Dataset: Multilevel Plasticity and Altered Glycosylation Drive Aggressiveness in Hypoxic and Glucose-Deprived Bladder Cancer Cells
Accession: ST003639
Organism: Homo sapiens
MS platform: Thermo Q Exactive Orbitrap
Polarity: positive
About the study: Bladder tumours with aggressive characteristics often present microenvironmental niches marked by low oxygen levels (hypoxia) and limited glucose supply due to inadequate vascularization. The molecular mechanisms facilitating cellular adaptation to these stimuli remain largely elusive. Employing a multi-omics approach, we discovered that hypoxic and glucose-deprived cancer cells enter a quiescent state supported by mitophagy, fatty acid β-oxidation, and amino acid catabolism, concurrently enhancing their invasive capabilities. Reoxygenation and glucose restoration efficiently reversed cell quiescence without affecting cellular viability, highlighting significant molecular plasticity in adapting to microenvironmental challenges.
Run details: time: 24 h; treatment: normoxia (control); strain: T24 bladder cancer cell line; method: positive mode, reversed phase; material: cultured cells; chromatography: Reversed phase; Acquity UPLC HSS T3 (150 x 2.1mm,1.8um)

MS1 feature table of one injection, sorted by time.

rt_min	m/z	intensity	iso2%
8.94	129.1105	5.8e4	-
8.96	198.9784	6.1e4	-
8.96	91.0281	5.9e4	-
8.96	225.0293	5.2e4	-
8.96	168.0253	5.2e4	-
8.96	123.0442	4.9e4	-
8.98	307.2265	2.8e5	-
8.98	324.2530	2.8e5	-
8.98	136.0165	1.2e5	-
8.98	95.0861	4.9e4	-
8.98	137.0709	4.3e4	-
9.01	283.2241	2.6e5	-
9.01	278.2689	2.3e5	-
9.01	107.0707	1.5e5	-
9.01	135.9793	1.3e5	-
9.01	149.0736	1.3e5	-
9.01	370.3551	8.2e4	-
9.01	327.2503	8.1e4	-
9.01	142.9764	7.6e4	-
9.01	90.0919	7.1e4	-
9.01	154.1225	5.5e4	-
9.01	756.5507	5.4e4	-
9.01	207.1591	5.3e4	-
9.01	211.1329	5.0e4	-
9.01	413.2659	4.7e4	-
9.03	537.1656	6.5e4	-
9.03	99.5127	5.6e4	-
9.03	216.1747	5.5e4	-
9.03	86.0607	5.1e4	-
9.05	273.2058	2.1e5	-
9.05	170.1176	9.3e4	-
9.05	157.1047	5.5e4	-
9.05	265.2160	4.2e4	-
9.05	178.1589	4.2e4	-
9.07	336.3105	1.1e5	-
9.07	523.5073	6.9e4	-
9.07	149.1172	4.9e4	-
9.10	228.2321	2.7e5	-
9.10	504.3057	7.3e4	-
9.10	279.2816	6.0e4	-
9.10	424.3630	5.2e4	-
9.10	275.2581	5.0e4	-
9.12	436.3547	2.0e5	-
9.12	170.1539	5.2e4	-
9.12	114.0591	4.4e4	-
9.14	378.2664	1.6e5	-
9.14	185.1147	5.2e4	-
9.14	237.1847	4.7e4	-
9.16	447.3467	4.8e4	-
9.19	136.0172	8.7e4	-
9.19	206.1176	4.4e4	-
9.21	326.2687	1.6e5	-
9.21	370.2950	1.0e5	-
9.21	414.3211	6.9e4	-
9.21	544.5115	4.4e4	-
9.21	756.5518	4.4e4	-
9.23	172.1332	2.3e5	-
9.23	546.3528	1.0e5	-
9.23	138.0913	5.6e4	-
9.23	247.2056	4.5e4	-
9.23	186.2217	4.2e4	-
9.23	249.1848	4.1e4	-
9.25	81.0535	3.6e4	-
9.28	105.0703	5.6e4	-
9.28	84.5089	4.9e4	-
9.28	331.0018	4.6e4	-
9.28	139.0753	4.3e4	-
9.28	128.1435	4.0e4	-
9.28	123.0440	3.7e4	-
9.30	255.2318	5.7e4	-
9.30	193.1588	4.8e4	-
9.32	291.2315	1.0e5	-
9.32	101.0795	4.4e4	-
9.35	508.3397	8.1e4	-
9.35	157.1047	4.8e4	-
9.35	426.4092	4.7e4	-
9.35	519.4755	3.5e4	-
9.37	299.2579	2.2e5	-
9.37	321.2400	8.6e4	-
9.37	495.4755	7.5e4	-
9.37	305.2471	6.8e4	-
9.37	550.4657	4.3e4	-
9.37	207.1591	3.9e4	-
9.37	443.4440	3.9e4	-
9.37	479.4818	3.5e4	-
9.39	532.4870	1.1e5	-
9.39	544.4872	6.7e4	-
9.39	84.5077	5.7e4	-
9.39	164.1264	5.3e4	-
9.39	86.0607	4.3e4	-
9.41	117.0914	3.7e4	-
9.44	491.4441	5.1e4	-
9.46	550.3866	1.1e5	-
9.46	279.2316	4.2e4	-
9.48	172.1155	2.0e5	-
9.48	383.0704	1.2e5	-
9.48	424.0968	8.8e4	-
9.48	157.0835	7.2e4	-
9.48	281.2473	6.9e4	-
9.50	385.0679	7.5e4	-
9.50	137.0709	5.1e4	-
9.53	425.2143	1.8e5	-
9.53	675.5418	1.5e5	-
9.53	135.9793	1.1e5	-
9.53	806.5670	8.2e4	-
9.53	124.0759	4.4e4	-
9.55	293.2473	3.1e5	-
9.55	534.5029	1.5e5	-
9.55	161.1073	6.4e4	-
9.55	658.5083	6.0e4	-
9.57	678.5050	1.7e5	-
9.57	289.2372	1.7e5	-
9.57	469.4598	8.4e4	-
9.57	211.1693	4.8e4	-
9.57	836.6123	4.2e4	-
9.57	139.0808	4.1e4	-
9.57	477.4288	3.7e4	-
9.60	228.2322	2.8e5	-
9.60	336.3258	1.6e5	-
9.60	171.1380	1.5e5	-
9.60	556.4415	1.1e5	-
9.60	497.4912	6.7e4	-
9.60	149.0960	6.6e4	-
9.60	263.2368	5.1e4	-
9.60	505.4600	4.4e4	-
9.60	186.2217	4.4e4	-
9.62	512.4150	1.6e5	-
9.62	570.4571	1.3e5	-
9.62	207.1745	4.3e4	-
9.64	548.5185	1.2e5	-
9.64	746.5663	9.7e4	-
9.66	199.1693	2.6e5	-
9.66	300.2895	2.5e5	-
9.66	707.5398	2.4e5	-
9.66	468.3895	2.1e5	-
9.66	111.1172	1.6e5	-
9.66	811.6012	8.0e4	-
9.66	576.5504	4.1e4	-
9.69	424.3629	2.6e5	-
9.69	363.3101	1.1e5	-
9.69	287.2214	8.5e4	-
9.71	380.3370	3.2e5	-
9.71	336.3106	3.0e5	-
9.71	292.2844	2.4e5	-
9.71	319.2841	2.1e5	-
9.71	297.2401	1.7e5	-
9.71	289.2735	7.7e4	-
9.71	306.3001	5.7e4	-
9.71	108.0448	4.8e4	-
9.73	394.3528	1.7e5	-
9.73	350.3263	1.5e5	-
9.75	705.5243	1.8e5	-
9.75	520.4872	1.5e5	-
9.75	417.2779	9.4e4	-
9.78	614.4813	8.6e4	-
9.78	331.0019	4.7e4	-
9.78	499.5065	3.9e4	-
9.80	352.3058	6.8e4	-
9.80	174.0918	6.5e4	-
9.80	117.0914	4.6e4	-
9.80	519.4747	3.7e4	-
9.82	808.5820	2.3e5	-
9.82	515.3514	1.2e5	-
9.85	512.5188	1.2e5	-
9.85	426.4091	5.2e4	-
9.85	835.6009	4.7e4	-
9.85	178.1590	4.1e4	-
9.85	505.4599	3.8e4	-
9.85	538.4662	3.7e4	-
9.87	508.3762	3.2e5	-
9.87	363.1717	3.0e5	-
9.87	526.4308	2.0e5	-
9.87	510.3929	8.4e4	-
9.87	549.5228	7.2e4	-
9.87	530.4716	7.2e4	-
9.87	511.5069	6.4e4	-
9.87	285.2422	6.2e4	-
9.87	177.1023	5.2e4	-
9.87	160.0791	4.4e4	-
9.87	81.0706	3.9e4	-
9.89	482.4050	2.6e5	-
9.89	352.3207	2.5e5	-
9.89	522.5029	1.8e5	-
9.89	768.5873	6.8e4	-
9.89	535.5077	5.7e4	-
9.91	438.3787	2.4e5	-
9.91	718.5725	1.8e5	-
9.91	498.5033	1.0e5	-
9.91	772.5820	5.9e4	-
9.91	813.6168	5.0e4	-
9.91	770.6023	4.6e4	-
9.94	377.3260	6.6e4	-
9.94	745.5917	5.8e4	-
9.94	795.6062	5.1e4	-
9.94	747.5700	4.8e4	-
9.96	326.3051	1.2e5	-
9.96	198.1489	9.3e4	-
9.96	834.5976	7.9e4	-
9.96	708.5429	6.9e4	-
9.96	836.6122	4.8e4	-
9.96	90.0749	4.2e4	-
9.96	477.4286	3.8e4	-
9.98	810.5971	1.4e5	-
9.98	483.4754	8.6e4	-
9.98	181.1222	6.3e4	-
9.98	307.2628	5.3e4	-
9.98	331.0018	4.2e4	-
10.00	271.1878	2.3e5	-
10.00	273.1671	1.7e5	-
10.00	780.5510	8.2e4	-
10.03	215.1253	1.4e5	-
10.03	84.5090	8.1e4	-
10.03	125.0000	4.1e4	-
10.03	84.6205	3.4e4	-
10.05	509.4914	6.5e4	-
10.05	676.4897	5.3e4	-
10.07	301.2372	1.6e5	-
10.07	794.6030	1.0e5	-
10.07	283.2630	8.7e4	-
10.10	415.0424	7.6e4	-
10.12	200.1646	2.9e5	-
10.12	216.1595	1.1e5	-
10.12	170.1540	5.0e4	-
10.12	178.1590	4.0e4	-
10.14	510.5032	1.7e5	-
10.14	184.0732	8.6e4	-
10.19	136.0614	2.1e5	-
10.19	572.5187	3.9e4	-
10.21	744.5881	1.2e5	-
10.21	736.5743	5.2e4	-
10.23	731.5397	2.2e5	-
10.23	763.5924	7.0e4	-
10.23	754.5337	6.0e4	-
10.23	539.5377	5.8e4	-
10.23	338.3415	5.0e4	-
10.23	547.4547	4.9e4	-
10.23	781.5551	4.7e4	-
10.23	81.3944	4.2e4	-
10.25	471.4753	6.6e4	-
10.25	270.3154	6.0e4	-
10.25	174.1199	5.2e4	-
10.25	174.0667	4.9e4	-
10.28	531.2741	2.9e5	-
10.28	466.4405	2.6e5	-
10.28	468.4564	2.4e5	-
10.28	494.4719	2.4e5	-
10.28	482.4721	2.3e5	-
10.28	548.3006	2.3e5	-
10.28	508.4875	2.0e5	-
10.28	524.5188	1.9e5	-
10.28	506.4719	1.8e5	-
10.28	496.4876	1.7e5	-
10.28	504.4561	1.3e5	-
10.28	550.5351	1.3e5	-
10.28	518.4716	1.2e5	-
10.28	484.4879	1.1e5	-
10.28	562.5347	1.0e5	-
10.28	538.5351	9.9e4	-
10.28	516.4561	8.3e4	-
10.28	537.5225	7.9e4	-
10.28	576.5509	5.2e4	-
10.28	535.5076	5.1e4	-
10.28	757.5553	5.0e4	-
10.28	677.5569	5.0e4	-
10.28	504.4848	4.7e4	-
10.28	174.0919	4.6e4	-
10.30	493.4598	6.9e4	-
10.30	229.1408	5.5e4	-
10.32	481.4600	1.0e5	-
10.32	561.5232	5.8e4	-
10.32	513.5220	5.8e4	-
10.32	574.5345	5.7e4	-
10.32	328.2843	4.5e4	-
10.34	245.1359	1.3e5	-
10.34	552.5512	5.6e4	-
10.37	536.5187	1.8e5	-
10.37	136.0114	5.5e4	-
10.37	558.5022	5.4e4	-
10.37	160.0790	5.4e4	-
10.37	101.0714	4.3e4	-
10.39	480.4563	2.3e5	-
10.39	311.2577	1.2e5	-
10.39	333.2996	1.1e5	-
10.39	170.1732	7.8e4	-
10.39	485.4911	4.1e4	-
10.41	526.5353	5.2e4	-
10.41	209.1536	4.6e4	-
10.43	136.0159	3.1e5	-
10.43	560.5182	8.5e4	-
10.46	477.4285	5.8e4	-
10.46	137.1070	3.9e4	-
10.50	470.4722	1.7e5	-
10.52	456.4563	1.9e5	-
10.52	259.1902	1.5e5	-
10.52	490.4405	1.5e5	-
10.52	337.2349	1.0e5	-
10.52	546.5028	1.0e5	-
10.52	241.1795	6.6e4	-
10.52	526.4671	5.3e4	-
10.52	151.0368	4.2e4	-
10.52	110.0604	4.1e4	-
10.55	553.4829	6.5e4	-
10.55	297.2786	5.2e4	-
10.55	569.5143	4.9e4	-
10.55	431.4438	4.6e4	-
10.55	546.5246	4.3e4	-
10.57	454.4404	2.3e5	-
10.57	425.2869	2.1e5	-
10.57	614.1788	6.4e4	-
10.57	150.0861	5.2e4	-
10.57	563.5382	5.2e4	-
10.57	213.0231	5.1e4	-
10.57	130.0434	4.2e4	-
10.59	448.3936	1.2e5	-
10.59	451.4126	5.4e4	-
10.61	474.4093	1.1e5	-
10.61	424.3936	1.0e5	-
10.61	496.4215	1.0e5	-
10.61	564.5509	5.6e4	-
10.61	565.4829	5.2e4	-
10.61	280.2632	5.0e4	-
10.61	435.3813	4.4e4	-
10.61	549.5036	4.1e4	-
10.64	336.3257	1.7e5	-
10.64	223.0964	6.0e4	-
10.64	551.5383	5.6e4	-
10.64	441.4283	5.2e4	-
10.64	445.4594	4.4e4	-
10.66	136.0054	2.5e5	-
10.66	284.2946	2.3e5	-
10.66	136.0363	1.6e5	-
10.66	430.3465	5.7e4	-
10.66	439.4128	5.0e4	-
10.68	519.4398	1.4e5	-
10.68	452.3946	1.3e5	-
10.68	465.4285	7.2e4	-
10.68	582.5251	5.1e4	-
10.72	444.4563	1.3e5	-
10.72	414.4094	6.1e4	-
10.75	137.0186	1.8e5	-
10.75	434.3779	1.5e5	-
10.75	165.0562	9.3e4	-
10.75	136.0085	8.9e4	-
10.75	112.0509	6.9e4	-
10.75	589.4425	6.9e4	-
10.75	1039.9242	6.5e4	-
10.75	150.0435	5.8e4	-
10.75	549.5230	5.2e4	-
10.75	592.4597	4.5e4	-
10.75	463.4128	4.3e4	-
10.77	198.1852	3.0e5	-
10.77	191.1430	2.8e5	-
10.77	173.1325	2.7e5	-
10.77	170.0964	2.0e5	-
10.77	408.3082	1.4e5	-
10.77	458.4722	1.1e5	-
10.77	214.1801	9.6e4	-
10.77	170.1539	8.2e4	-
10.77	174.1356	6.5e4	-
10.77	149.9882	5.4e4	-
10.79	456.3624	6.5e4	-
10.79	649.6586	5.6e4	-
10.79	143.1065	5.5e4	-
10.79	573.5042	4.7e4	-
10.79	437.3971	4.7e4	-
10.81	432.3629	1.2e5	-
10.81	313.2734	1.1e5	-
10.81	491.4446	6.1e4	-
10.81	86.0970	5.8e4	-
10.81	594.4757	5.6e4	-
10.84	491.4274	2.4e5	-
10.84	464.4249	1.8e5	-
10.84	452.4248	1.6e5	-
10.84	440.4248	1.4e5	-
10.84	416.4248	1.3e5	-
10.84	408.3625	7.9e4	-
10.84	183.0126	7.9e4	-
10.84	472.3938	7.2e4	-
10.84	608.5084	6.6e4	-
10.84	159.1572	6.3e4	-
10.84	330.2999	6.2e4	-
10.84	1025.9084	5.9e4	-
10.84	161.0961	5.3e4	-
10.86	98.0718	2.9e5	-
10.86	152.0329	2.8e5	-
10.86	134.0635	2.7e5	-
10.86	413.3192	1.7e5	-
10.86	328.3207	1.5e5	-
10.86	422.3778	1.5e5	-
10.86	428.4249	1.3e5	-
10.86	147.0917	8.4e4	-
10.88	496.4212	1.3e5	-
10.90	118.1058	2.5e5	-
10.90	700.5706	2.1e5	-
10.90	452.3945	1.8e5	-
10.90	364.3418	1.3e5	-
10.90	347.3153	9.6e4	-
10.90	174.1681	8.4e4	-
10.90	109.0845	5.8e4	-
10.90	105.9541	5.4e4	-
